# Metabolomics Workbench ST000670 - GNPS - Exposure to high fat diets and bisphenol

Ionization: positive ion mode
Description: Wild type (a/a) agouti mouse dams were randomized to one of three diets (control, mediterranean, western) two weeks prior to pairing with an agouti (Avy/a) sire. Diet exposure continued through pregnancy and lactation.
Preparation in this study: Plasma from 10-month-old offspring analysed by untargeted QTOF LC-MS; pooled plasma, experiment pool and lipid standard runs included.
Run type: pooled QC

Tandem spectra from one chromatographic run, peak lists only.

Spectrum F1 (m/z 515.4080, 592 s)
57.070[4]
88.112[43]
102.138[22]
115.022[9]
125.106[59]
143.015[94]
274.128[27]
329.205[100]
515.415[75]

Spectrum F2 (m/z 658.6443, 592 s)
133.083[12]
135.119[9]
303.309[2]
321.315[7]
338.340[69]
367.330[8]
369.344[18]
385.347[16]
387.355[10]
515.416[42]
515.545[15]
641.424[10]
658.651[100]

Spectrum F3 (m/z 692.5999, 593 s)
191.175[3]
338.338[3]
369.348[17]
370.362[2]
409.379[2]
415.311[2]
439.200[4]
455.348[4]
469.365[3]
483.392[3]
495.261[11]
551.321[14]
552.350[2]
607.369[2]
607.389[12]
617.192[3]
632.197[3]
658.532[5]
658.662[13]
663.454[33]
675.554[3]
675.577[8]
675.664[4]
680.477[4]
680.509[4]
680.626[100]
680.817[2]
692.597[40]

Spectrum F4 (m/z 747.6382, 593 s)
59.062[23]
343.225[7]
369.359[2]
439.374[11]
467.407[25]
495.432[12]
523.470[17]
551.499[5]
632.171[4]
680.637[9]
691.435[3]
692.454[2]
692.595[8]
711.567[100]
711.625[4]
711.655[9]
740.574[4]
740.607[8]
740.672[29]
747.635[96]

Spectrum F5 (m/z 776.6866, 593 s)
88.112[31]
184.071[4]
184.084[3]
439.384[4]
467.396[3]
467.421[3]
495.438[4]
523.470[4]
591.345[3]
616.181[5]
692.601[5]
711.565[57]
711.651[9]
740.577[3]
740.674[21]
747.519[7]
747.565[3]
747.630[100]
747.778[6]
776.689[85]

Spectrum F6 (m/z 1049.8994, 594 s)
184.072[13]
203.179[1]
269.228[2]
287.236[1]
311.256[4]
335.254[1]
337.272[5]
571.468[3]
573.484[25]
597.484[43]
599.498[3]
603.528[2]
619.477[1]
619.522[2]
621.484[14]
623.501[15]
647.500[9]
901.722[10]
918.752[51]
1031.901[10]
1049.895[100]

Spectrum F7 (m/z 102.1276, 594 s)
57.072[1]
58.068[2]
60.047[42]
60.083[24]
74.097[1]
102.129[100]

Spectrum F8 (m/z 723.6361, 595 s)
59.062[14]
319.225[8]
607.400[4]
687.567[100]
723.640[72]

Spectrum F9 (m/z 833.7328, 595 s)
59.063[3]
263.237[2]
519.440[26]
521.455[59]
545.455[9]
547.471[100]
573.486[44]
575.501[17]
601.517[18]
801.697[6]
818.719[35]
833.733[16]

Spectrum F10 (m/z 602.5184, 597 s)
88.112[58]
149.021[9]
212.122[11]
251.049[17]
269.156[3]
307.108[21]
325.230[21]
363.177[46]
419.229[20]
419.271[2]
475.296[26]
492.218[2]
492.260[5]
492.309[2]
492.329[5]
492.360[5]
492.398[100]
492.418[2]
602.516[26]

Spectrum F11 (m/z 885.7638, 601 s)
59.062[9]
561.481[1]
573.491[1]
585.487[4]
587.500[2]
597.491[2]
599.500[2]
601.511[1]
611.503[1]
623.503[1]
864.804[1]
865.725[2]
868.738[1]
882.750[20]
882.823[1]
882.917[1]
885.762[100]

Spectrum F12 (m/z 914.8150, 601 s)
88.113[16]
577.518[2]
599.503[1]
601.517[4]
603.534[13]
615.495[1]
882.751[1]
885.671[7]
885.763[21]
897.751[3]
911.901[1]
914.810[100]

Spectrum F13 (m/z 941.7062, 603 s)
88.113[59]
89.116[6]
577.514[10]
578.520[15]
642.510[2]
661.423[3]
906.759[3]
911.767[5]
924.773[3]
928.730[100]
941.695[43]

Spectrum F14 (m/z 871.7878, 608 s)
243.210[4]
261.221[7]
287.237[4]
313.274[6]
314.277[3]
337.274[4]
548.474[5]
549.488[32]
550.491[55]
571.471[9]
572.475[18]
573.488[26]
574.491[51]
575.503[52]
576.507[100]
578.521[4]
597.487[27]
598.491[65]
599.503[12]
600.506[27]
601.517[5]
602.521[11]
604.537[4]
626.522[8]
832.737[4]
836.720[10]
854.732[73]
868.960[6]

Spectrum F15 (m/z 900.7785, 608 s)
313.275[1]
337.273[1]
548.477[1]
549.485[3]
550.490[5]
571.469[1]
572.474[2]
573.488[3]
574.489[5]
575.502[4]
576.504[10]
597.489[2]
598.490[6]
599.499[3]
600.503[7]
601.507[10]
602.512[12]
603.517[8]
604.531[2]
605.531[1]
621.487[1]
626.522[1]
854.726[2]
865.738[1]
871.756[6]
882.753[1]
883.755[11]
900.783[100]

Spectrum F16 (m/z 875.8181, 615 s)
263.235[2]
264.240[2]
573.486[3]
574.489[13]
575.496[36]
576.504[72]
577.510[100]
578.512[73]
579.524[2]
599.501[4]
600.505[22]
601.509[52]
602.514[54]
603.524[28]
604.527[24]
840.740[5]
851.706[35]
857.746[2]
858.752[60]
872.971[5]

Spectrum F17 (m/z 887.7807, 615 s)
59.063[5]
263.237[3]
264.238[4]
573.487[4]
574.487[11]
575.496[38]
576.504[75]
577.509[100]
578.512[82]
580.528[3]
581.842[3]
582.835[4]
583.838[3]
599.503[5]
600.508[24]
601.509[47]
602.513[51]
603.524[25]
604.526[22]
786.614[2]
840.739[4]
858.752[29]
875.779[66]
887.775[73]

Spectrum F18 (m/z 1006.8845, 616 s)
102.128[23]
203.178[3]
265.253[2]
269.226[3]
287.237[3]
295.241[3]
313.249[3]
339.290[16]
387.290[4]
623.498[3]
625.517[86]
627.533[9]
649.516[9]
651.532[82]
673.515[17]
675.535[2]
937.770[3]
955.771[16]
972.798[100]
1006.874[73]

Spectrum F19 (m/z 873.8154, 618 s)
261.221[3]
263.237[6]
264.240[3]
313.273[4]
337.273[3]
339.289[2]
550.490[3]
573.487[25]
574.490[43]
575.500[75]
576.503[100]
577.517[16]
578.520[27]
599.501[53]
600.504[89]
601.518[23]
602.520[41]
604.535[3]
838.736[10]
856.745[78]
870.970[6]

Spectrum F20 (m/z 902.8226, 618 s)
263.235[4]
265.251[3]
337.272[2]
339.288[2]
575.503[8]
599.500[54]
600.506[4]
601.515[100]
602.514[17]
603.523[26]
604.527[19]
605.531[11]
625.512[4]
627.530[3]
863.744[3]
881.753[12]
885.768[15]
898.779[2]

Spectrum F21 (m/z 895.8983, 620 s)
313.268[2]
535.469[11]
537.486[32]
547.469[2]
549.486[12]
551.503[14]
561.486[47]
563.500[15]
575.501[40]
577.515[11]
578.513[2]
589.520[4]
592.826[2]
599.501[3]
623.503[9]
808.578[3]
817.728[3]
834.596[12]
834.750[100]
879.752[3]

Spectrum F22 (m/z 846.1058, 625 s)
184.071[51]
313.272[48]
445.366[34]
549.470[57]
549.481[25]
549.505[25]
573.492[26]
575.488[13]
575.505[100]

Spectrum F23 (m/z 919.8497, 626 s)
88.113[10]
612.884[2]
613.891[42]
614.895[100]
615.898[50]
889.792[5]
919.850[46]

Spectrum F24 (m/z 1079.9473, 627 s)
184.072[17]
576.507[2]
577.507[1]
601.512[1]
602.518[3]
603.524[2]
629.542[1]
630.549[1]
631.550[2]
652.535[2]
653.540[4]
654.551[3]
655.557[3]
678.554[1]
679.554[1]
795.670[2]
797.685[2]
935.796[7]
952.819[44]
1079.942[100]

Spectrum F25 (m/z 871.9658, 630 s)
203.175[2]
215.183[2]
243.211[5]
257.232[3]
259.243[5]
287.277[6]
327.305[2]
368.171[3]
369.353[100]
381.355[22]
383.370[6]
575.501[5]
599.510[11]
714.616[2]
726.246[2]
726.616[12]
726.628[4]
784.573[3]

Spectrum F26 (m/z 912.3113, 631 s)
287.236[1]
339.292[1]
369.351[1]
575.502[1]
577.518[3]
589.520[2]
591.536[7]
599.500[1]
603.536[1]
606.844[1]
607.854[15]
608.861[17]
609.866[16]
610.873[12]
611.879[8]
612.885[5]
613.516[3]
613.889[2]
625.518[1]
627.533[1]
639.531[2]
871.746[1]
872.765[1]
877.754[1]
894.867[1]
895.773[3]
912.317[100]

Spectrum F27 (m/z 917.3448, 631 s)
610.871[2]
611.879[8]
612.883[80]
613.891[50]
614.895[5]
912.311[3]
917.342[100]

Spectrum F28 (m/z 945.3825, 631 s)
88.113[10]
611.878[9]
612.884[100]
613.890[58]
614.892[5]
917.342[19]
945.374[17]

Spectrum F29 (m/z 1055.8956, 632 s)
421.199[5]
477.262[8]
533.323[8]
757.609[25]
785.607[100]
984.793[2]
984.891[37]
985.414[3]
1055.899[77]

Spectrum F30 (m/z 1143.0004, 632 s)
88.113[3]
421.200[3]
477.264[3]
533.326[3]
701.546[1]
757.611[7]
785.605[33]
984.885[2]
1055.899[19]
1143.004[100]

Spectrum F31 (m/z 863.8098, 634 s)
561.487[4]
562.491[5]
563.503[68]
564.506[100]
565.517[18]
566.521[27]
575.501[19]
576.505[31]
577.517[38]
578.521[58]
589.518[51]
590.521[90]
591.533[6]
592.536[9]
603.533[19]
604.536[34]
846.761[7]
861.024[3]

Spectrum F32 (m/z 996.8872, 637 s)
88.113[17]
265.253[3]
269.225[2]
271.241[2]
289.253[2]
297.257[2]
313.275[4]
315.267[5]
339.290[12]
341.301[3]
575.507[4]
577.517[61]
579.514[2]
599.498[2]
601.520[4]
603.534[67]
605.548[30]
625.519[10]
627.534[86]
629.549[8]
653.549[55]
891.782[8]
909.790[33]
926.816[89]
979.721[2]
996.893[100]

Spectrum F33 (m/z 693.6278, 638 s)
147.116[2]
161.132[2]
162.135[2]
369.351[30]
370.355[90]
371.358[100]
372.361[38]
673.590[13]
676.599[3]
693.627[52]

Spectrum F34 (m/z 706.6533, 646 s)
147.116[2]
161.132[3]
369.352[14]
383.367[40]
384.371[100]
385.374[63]
689.612[3]
690.615[3]

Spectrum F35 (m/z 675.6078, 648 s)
287.237[3]
303.228[4]
305.247[22]
369.352[3]
371.367[6]
616.175[8]
671.573[100]
675.606[82]

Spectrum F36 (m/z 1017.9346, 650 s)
147.117[1]
161.131[1]
243.209[1]
315.269[1]
339.287[2]
369.351[52]
577.514[3]
603.534[7]
605.549[12]
627.534[7]
629.550[4]
631.564[14]
633.579[3]
647.574[2]
649.589[2]
653.550[9]
655.565[22]
657.581[3]
681.580[5]
737.697[2]
919.806[2]
937.822[12]
954.848[50]
1017.936[100]

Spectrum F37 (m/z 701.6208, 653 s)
147.117[3]
161.133[3]
215.179[2]
233.225[2]
243.209[3]
369.351[100]
397.381[4]
666.615[11]
701.621[17]

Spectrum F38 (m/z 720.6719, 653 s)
147.117[2]
161.132[3]
369.351[14]
370.354[12]
371.359[6]
397.383[41]
398.386[100]
399.389[66]
701.618[6]
703.627[3]

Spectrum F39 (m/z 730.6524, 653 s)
135.116[2]
147.118[3]
161.132[4]
175.150[2]
243.209[3]
257.228[2]
369.350[3]
370.357[8]
371.357[4]
383.367[100]
397.383[19]
398.386[48]
399.389[36]
720.653[22]
730.648[31]

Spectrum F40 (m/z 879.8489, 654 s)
549.490[2]
550.493[2]
551.504[3]
552.507[3]
577.519[76]
578.522[88]
579.534[62]
580.537[71]
605.550[81]
606.554[100]
608.567[2]
862.791[2]
877.004[2]

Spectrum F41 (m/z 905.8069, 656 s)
575.502[26]
576.505[28]
577.517[24]
578.521[25]
603.534[53]
604.537[59]
605.550[87]
606.553[100]
607.564[26]
608.568[29]
631.564[42]
632.569[54]
633.581[3]
634.582[3]
888.809[6]
902.925[3]

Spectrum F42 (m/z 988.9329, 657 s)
88.113[8]
102.128[12]
140.067[5]
369.349[6]
575.497[9]
579.533[5]
580.547[5]
601.515[41]
603.536[38]
605.546[7]
629.543[14]
631.562[100]
633.580[41]
641.588[4]
643.593[13]
643.620[5]
657.582[12]
872.780[5]
873.773[13]
913.818[8]
928.723[4]
930.845[60]
930.891[6]
971.726[10]
971.841[4]
974.813[31]
974.909[70]
988.923[78]

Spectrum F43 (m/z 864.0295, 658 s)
563.538[23]
564.542[46]
565.548[3]
566.557[3]
578.518[2]
579.533[100]
589.552[5]
590.558[9]
603.535[3]
604.537[6]
846.791[8]

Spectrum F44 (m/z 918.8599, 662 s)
263.236[4]
561.483[6]
575.501[77]
577.516[8]
589.516[18]
591.534[13]
603.533[51]
605.549[15]
613.888[5]
614.890[3]
617.547[34]
619.563[83]
621.579[100]
631.564[20]
633.579[7]
645.580[83]
647.595[6]
659.591[6]
895.803[48]
901.817[6]

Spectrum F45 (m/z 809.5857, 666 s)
184.073[13]
185.076[2]
305.246[4]
339.219[4]
369.351[20]
381.229[5]
673.587[100]
749.572[43]
750.583[2]
767.581[3]
809.585[88]

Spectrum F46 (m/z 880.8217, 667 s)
535.544[1]
551.500[15]
561.521[1]
563.535[1]
565.553[10]
575.503[2]
579.532[33]
589.554[7]
593.548[17]
607.563[36]
635.593[1]
845.788[1]
862.817[8]
880.828[100]

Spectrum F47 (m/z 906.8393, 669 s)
429.371[1]
577.518[26]
579.535[1]
605.549[11]
607.565[24]
633.581[29]
635.595[1]
903.939[1]
906.848[100]

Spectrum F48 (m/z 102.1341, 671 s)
58.067[7]
60.047[100]
60.083[65]
74.097[3]

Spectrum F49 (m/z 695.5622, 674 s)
327.225[5]
397.379[3]
478.387[71]
578.677[2]
580.534[28]
693.352[1]
695.569[100]

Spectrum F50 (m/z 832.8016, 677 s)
184.074[5]
243.212[2]
369.351[80]
533.537[4]
535.544[63]
559.545[47]
561.562[4]
561.584[3]
649.521[7]
666.442[2]
666.618[24]
773.501[8]
815.866[2]
832.812[100]

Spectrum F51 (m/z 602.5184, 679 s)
88.113[44]
212.115[4]
212.136[1]
384.325[1]
385.319[1]
417.259[2]
427.302[1]
441.314[2]
483.367[2]
543.229[2]
585.422[3]
600.591[1]
602.518[100]
